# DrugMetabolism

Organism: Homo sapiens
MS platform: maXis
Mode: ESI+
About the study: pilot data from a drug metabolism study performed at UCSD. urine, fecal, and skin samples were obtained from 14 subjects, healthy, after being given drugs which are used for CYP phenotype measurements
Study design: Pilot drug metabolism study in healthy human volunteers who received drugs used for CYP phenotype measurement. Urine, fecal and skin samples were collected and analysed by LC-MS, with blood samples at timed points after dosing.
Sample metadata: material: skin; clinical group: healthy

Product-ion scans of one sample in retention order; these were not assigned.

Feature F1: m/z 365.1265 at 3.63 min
125.0924 20
135.0435 16
136.0468 16
140.0213 16
156.9824 24
161.1305 20
163.0715 18
167.0673 19
171.0984 16
186.1169 15
189.1089 23
229.0572 21
235.1625 24
243.1052 18
243.1848 15
247.0690 18
256.0933 19
285.1016 18
311.1268 17
317.1665 17
318.1643 23
324.0845 17
340.1119 20
347.1772 19
354.6735 18
356.1767 19
363.1837 77
363.2127 100

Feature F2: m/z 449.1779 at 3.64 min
89.0540 13
143.1037 4
149.0215 20
149.0568 29
152.0753 4
193.0474 6
193.0848 20
194.0875 6
229.0679 8
230.0698 4
233.1257 6
237.0717 4
245.1431 5
253.1043 5
283.1670 6
285.0852 4
325.1732 4
341.1066 5
346.6798 4
373.2225 5
403.2609 5
430.2030 4
432.3080 4
446.3019 8
447.2010 4
447.2376 6
447.2670 6
449.1763 100

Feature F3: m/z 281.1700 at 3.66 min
100.0763 7
107.0444 5
119.0795 7
125.0564 7
131.0791 10
133.0674 7
133.0976 6
135.1259 13
137.0941 8
149.0186 8
152.1507 7
153.0201 6
165.0808 6
199.0735 7
211.0720 7
211.1295 8
221.1823 6
229.0353 7
243.1084 11
244.2183 8
245.1592 7
246.0230 9
256.1382 7
263.1055 5
263.1565 8
281.1703 100

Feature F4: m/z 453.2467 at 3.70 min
115.0729 3
123.0386 9
133.0853 4
141.0876 4
211.0888 9
227.1315 6
257.1492 4
261.1113 4
265.1430 5
281.1331 4
288.0286 4
298.1189 4
304.1489 4
305.1896 4
306.1216 4
339.6665 4
348.6681 4
350.1882 4
381.1754 3
381.7473 4
416.2968 4
433.2515 8
435.0157 4
437.2482 4
450.2668 9
451.1789 6
451.2712 31
453.2435 100

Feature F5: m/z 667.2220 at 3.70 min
123.0552 11
257.1097 11
268.0325 12
298.2378 12
310.1196 12
337.1071 72
338.0991 16
341.0664 10
351.1462 20
353.0995 100
353.2024 13
354.1039 23
360.1688 10
363.2145 11
365.1354 17
454.1641 10
465.3918 13
490.5885 13
560.9639 13
609.2567 33
610.2588 19
633.3228 12
659.8428 12
664.7548 11
665.3007 18
665.3733 37
665.4222 18
665.4508 20

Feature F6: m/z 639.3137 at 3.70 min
119.0834 26
125.0936 22
205.1665 27
227.1215 23
285.0918 24
337.0979 65
338.1118 60
353.0991 41
356.1837 22
359.1154 23
359.1877 31
367.2274 22
404.2545 21
413.2293 35
421.2129 47
489.1631 26
514.2745 28
522.3378 23
544.5334 24
595.3555 22
600.7876 27
618.3539 29
621.3755 29
632.1436 32
636.2845 52
636.3506 52
637.3175 100
637.3815 71

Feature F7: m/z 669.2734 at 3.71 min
202.0464 8
224.0764 6
227.1369 10
268.1135 8
310.8853 6
337.1062 64
338.1133 9
339.1776 6
351.1710 9
352.2434 6
353.0995 56
353.1906 16
359.1960 6
367.2105 7
369.1665 6
388.1786 7
485.1873 7
592.0988 7
609.2490 37
610.2480 24
612.2908 9
665.4180 7
666.3162 6
666.3611 11
666.4191 10
667.3189 17
667.4261 6
669.2715 100

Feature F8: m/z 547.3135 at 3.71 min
125.0953 8
171.1004 12
217.1489 8
227.1038 9
227.1295 8
233.0711 9
245.1370 16
261.1118 11
269.1531 8
337.1053 100
338.1084 42
341.1925 17
345.2046 8
355.2082 11
359.2086 23
369.2247 11
373.2206 8
388.1993 12
388.2403 8
411.2863 9
511.2644 9
511.2972 10
514.8248 8
527.2949 9
529.3004 17
545.2692 23
545.3056 28
545.3515 21

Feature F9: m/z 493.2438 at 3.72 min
79.0535 2
83.0450 2
149.0644 3
163.0714 3
179.1237 2
191.1400 3
221.1119 3
223.0864 2
245.1380 2
249.1113 6
253.1434 2
255.1162 2
262.1189 2
293.1342 4
295.2077 3
319.1888 3
328.1185 2
334.0837 4
337.1659 3
351.1450 2
373.2342 2
405.2274 3
436.2489 2
474.3468 2
490.3308 5
491.2230 2
491.2781 6
493.2410 100

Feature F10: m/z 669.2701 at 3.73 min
169.0912 4
196.0573 4
223.0912 4
247.2078 3
252.2980 3
336.1878 3
337.1057 92
337.2342 4
338.1092 21
339.1098 8
339.1636 5
340.2242 5
341.1956 4
353.0992 100
354.0991 23
435.2236 3
453.2108 4
471.3158 3
489.2113 4
549.2047 6
549.2365 6
609.2506 20
610.2534 11
611.2711 5
666.3329 3
667.3542 9
667.4033 6
669.2697 91

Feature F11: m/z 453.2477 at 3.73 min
92.0346 2
94.0652 3
97.0956 2
155.1037 3
165.1245 2
177.0928 3
181.1196 3
182.0658 4
219.1203 2
279.0862 2
281.1235 2
288.1340 2
289.0537 2
296.1562 2
305.1760 2
322.1222 3
349.0086 2
369.1646 3
377.2417 2
381.6953 3
383.2947 2
384.6612 2
392.6894 3
439.1332 2
444.9556 3
451.1784 4
451.2746 16
453.2467 100

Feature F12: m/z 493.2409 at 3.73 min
149.0531 7
169.0829 6
191.1036 6
191.1790 6
225.1649 5
227.0636 7
251.2008 8
253.1461 6
258.1949 7
270.0725 9
275.2057 6
277.1378 6
294.0948 6
309.0882 6
317.2220 6
336.1404 7
350.0809 11
385.9631 6
413.2538 6
415.2625 6
423.0274 7
438.0234 7
475.2744 10
477.2943 7
490.2330 9
491.2467 21
491.3085 20
493.2426 100

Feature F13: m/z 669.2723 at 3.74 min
183.1223 4
227.1432 12
256.2672 3
261.1171 4
273.1173 4
283.1132 4
311.1388 4
333.1676 4
337.1063 48
337.1977 7
338.1111 15
339.1866 4
353.1001 59
354.1049 21
379.2011 5
393.2610 3
429.1851 8
503.0027 4
549.2284 6
609.2542 19
610.2577 11
665.4111 3
666.3632 8
666.3992 7
666.4419 3
667.3594 9
667.4058 7
669.2738 100

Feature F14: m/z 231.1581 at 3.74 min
81.0637 40
105.0336 24
113.0927 19
121.0979 37
122.0657 26
125.0940 33
139.1212 30
140.1038 21
143.0335 31
149.0907 22
167.1043 21
171.0458 28
173.1308 20
186.0877 27
202.1210 24
207.0849 24
210.1023 29
231.1586 100

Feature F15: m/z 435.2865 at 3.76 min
125.0903 12
127.1075 16
139.0477 12
141.0877 12
143.0648 12
153.0900 16
214.1307 12
215.1730 12
241.1941 12
245.1360 18
246.1012 13
249.1117 12
255.2379 21
281.1400 12
291.1436 11
317.1445 12
325.1011 13
331.1199 15
335.1778 20
342.6669 15
369.1807 12
415.1914 16
415.2198 27
416.2695 12
425.7456 14
433.1753 12
433.2281 58
433.2612 100

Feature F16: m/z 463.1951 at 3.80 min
149.0602 3
154.0886 3
192.1239 3
239.0479 2
244.1152 3
263.2489 2
280.2616 4
283.1203 3
290.2394 2
300.1285 3
311.1642 2
331.1735 3
349.1940 3
351.1476 3
363.2187 3
395.2048 3
396.6760 2
409.2710 3
429.2164 2
438.7149 4
447.2706 3
447.3134 4
460.2823 3
460.3344 4
461.1764 3
461.2484 13
461.2865 4
463.1945 100

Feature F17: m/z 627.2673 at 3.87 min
176.0986 7
177.1089 7
181.1216 9
185.1122 11
213.1184 10
227.0567 10
227.1174 13
240.1484 7
267.1701 15
269.1402 14
301.0947 8
316.2862 11
337.1053 9
373.2393 8
381.2228 16
439.2007 9
440.1685 9
457.1764 19
458.1814 9
477.9865 8
480.2459 8
609.3564 8
611.3125 16
624.0310 79
624.3195 9
625.2463 22
625.3226 30
627.2704 100

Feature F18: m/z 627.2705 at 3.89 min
182.0770 9
205.0917 9
227.1258 34
254.1696 10
265.1443 10
307.1678 10
309.2019 13
337.1113 11
387.1806 16
391.1660 9
405.1791 10
418.7354 11
438.1912 11
439.1656 11
454.2569 17
467.2749 12
475.2687 10
503.2400 9
542.0095 17
560.0128 10
611.3418 9
623.0439 9
624.0356 100
624.3193 20
625.0372 18
625.2452 36
625.3445 57
625.4388 13

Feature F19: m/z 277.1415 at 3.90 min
81.0656 2
94.0715 3
107.0787 4
120.0438 3
121.0601 2
125.1293 3
137.0960 5
138.0496 3
147.1108 3
148.0929 4
149.1282 3
157.0910 3
163.1197 3
173.1148 2
196.1168 3
212.2011 4
222.1274 3
230.1143 3
234.0769 3
247.0268 2
253.1472 2
255.9473 3
256.9958 2
257.0314 2
260.2013 2
268.1198 4
275.2785 6
277.1403 100

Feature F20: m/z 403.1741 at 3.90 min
93.0679 5
121.0600 6
135.1146 6
153.0917 9
167.1470 8
175.1226 5
188.9458 5
197.1218 5
199.1322 6
211.1717 5
215.0769 6
233.1151 5
245.0883 7
269.0806 5
270.0780 7
299.1158 6
325.2407 6
327.1270 6
345.1757 8
358.0017 5
358.2134 5
360.1640 6
362.1711 5
374.2123 5
387.1965 6
401.2103 6
401.2787 10
403.1765 100

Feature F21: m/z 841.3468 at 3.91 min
227.1291 3
249.1430 3
279.1719 4
325.0155 3
339.1957 4
427.1906 4
527.7022 3
529.3342 3
530.2536 5
541.2358 3
544.2428 3
551.3092 3
601.2558 4
622.3361 3
634.1283 3
721.3046 14
723.2985 3
738.0550 4
745.9033 5
781.3248 31
782.3273 8
783.3569 3
822.8481 3
837.3932 6
839.3718 3
839.4498 4
839.4982 3
841.3480 100

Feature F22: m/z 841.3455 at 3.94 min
99.0387 2
139.0797 2
157.1069 2
195.1016 2
237.1669 2
339.1921 3
369.8536 2
399.2017 2
483.3121 2
486.7020 2
534.1252 2
569.3179 2
598.3089 2
661.2793 2
715.4523 2
717.8936 2
721.2982 5
722.3052 4
772.9634 2
781.3289 15
782.3324 9
783.3292 2
784.3353 2
837.4479 2
838.5353 2
839.3871 2
839.4421 2
841.3453 100

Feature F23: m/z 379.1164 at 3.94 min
93.0641 4
135.0760 5
149.0923 4
163.1456 4
165.0686 3
167.0230 3
179.1375 4
192.1160 5
201.0896 4
223.1668 4
249.1857 4
251.0892 4
263.1293 7
272.1490 4
285.9474 4
311.1912 6
314.1107 5
320.2584 6
325.2225 4
327.2355 4
331.4060 4
336.6933 7
345.2168 4
348.2086 4
361.2425 4
369.1920 4
377.2023 12
379.1152 100

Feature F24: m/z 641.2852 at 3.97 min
133.0810 5
135.1134 5
149.0529 4
219.1718 4
227.0577 6
227.1259 14
230.2547 5
245.0737 5
263.0831 5
294.2770 4
301.0888 5
316.1451 5
323.1698 4
330.3001 5
370.2079 4
405.3013 4
415.1582 4
453.1349 5
453.1821 32
454.1545 5
471.1971 11
472.1962 4
552.2977 4
595.3594 4
605.3507 4
639.2713 4
639.3403 24
641.2853 100

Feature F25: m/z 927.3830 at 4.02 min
133.1023 2
181.0900 2
193.0972 3
273.1519 2
334.7916 2
365.2066 5
415.2128 2
437.1915 3
455.1758 2
493.1974 2
511.2950 3
511.3373 3
519.2643 2
529.2539 3
667.3480 2
669.3592 2
698.5240 2
711.2843 2
749.3114 2
807.3368 9
808.3439 3
833.3983 3
867.3633 25
868.3617 8
924.4326 2
925.4810 2
925.5121 2
927.3867 100

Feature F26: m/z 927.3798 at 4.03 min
181.0920 2
234.1170 2
243.1280 2
366.2130 2
437.2022 2
437.2390 2
511.2162 3
519.2775 2
519.3259 2
561.3344 2
578.0828 2
592.1739 2
609.2802 2
627.2792 4
685.4319 2
687.2975 2
700.3333 2
747.3095 2
770.9520 2
807.3359 3
808.3571 3
867.3650 15
868.3621 9
914.4794 2
923.4645 2
923.5705 2
924.4702 4
927.3824 100

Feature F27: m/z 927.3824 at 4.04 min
207.1347 2
221.1220 3
291.1711 4
312.2531 3
391.2234 3
397.2228 2
415.2454 2
426.2393 3
452.2484 3
495.3221 2
530.6830 2
541.3295 2
567.3011 3
568.2595 2
612.3110 3
665.3146 2
751.8170 2
807.3326 9
808.3505 5
867.3677 13
868.3615 5
869.3630 4
917.4865 3
923.4116 3
923.4921 3
923.5458 5
925.5167 4
927.3812 100

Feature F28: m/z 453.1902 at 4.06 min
95.0774 3
129.0656 4
165.0795 3
170.0876 5
173.1235 3
182.1235 4
193.0952 3
199.1238 5
211.1311 3
249.9929 4
271.1086 4
273.0712 3
273.1431 4
287.0784 4
289.0801 3
297.1755 4
297.2180 5
356.2286 3
361.1623 4
393.2369 4
407.2183 5
409.8532 4
420.2576 3
432.0303 3
437.2962 3
450.2494 6
451.2645 15
453.1876 100

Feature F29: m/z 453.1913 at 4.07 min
121.0578 7
139.0769 7
178.9848 7
193.1309 8
199.1500 8
209.1224 8
259.1308 6
267.1490 7
277.2205 7
278.1456 14
281.1687 7
293.1802 6
299.1514 10
299.6721 7
303.2364 6
310.1594 7
321.0062 6
337.1180 10
340.1133 7
383.1608 7
391.0232 6
395.0622 6
417.3233 11
419.1292 7
447.2287 7
451.2289 6
451.2655 42
453.1900 100

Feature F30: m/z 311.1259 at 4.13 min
85.0569 8
95.0813 6
123.0719 6
136.0783 6
137.0960 9
141.1214 8
142.1209 6
142.9339 21
151.1032 8
155.1003 6
165.1332 8
175.0951 10
176.1216 6
177.0872 6
179.1089 10
179.1824 9
193.0607 7
193.1665 6
195.1394 6
225.1676 6
233.1900 6
249.2172 29
250.2316 6
277.2155 8
293.2131 36
295.2287 16
309.2108 8
311.1259 100
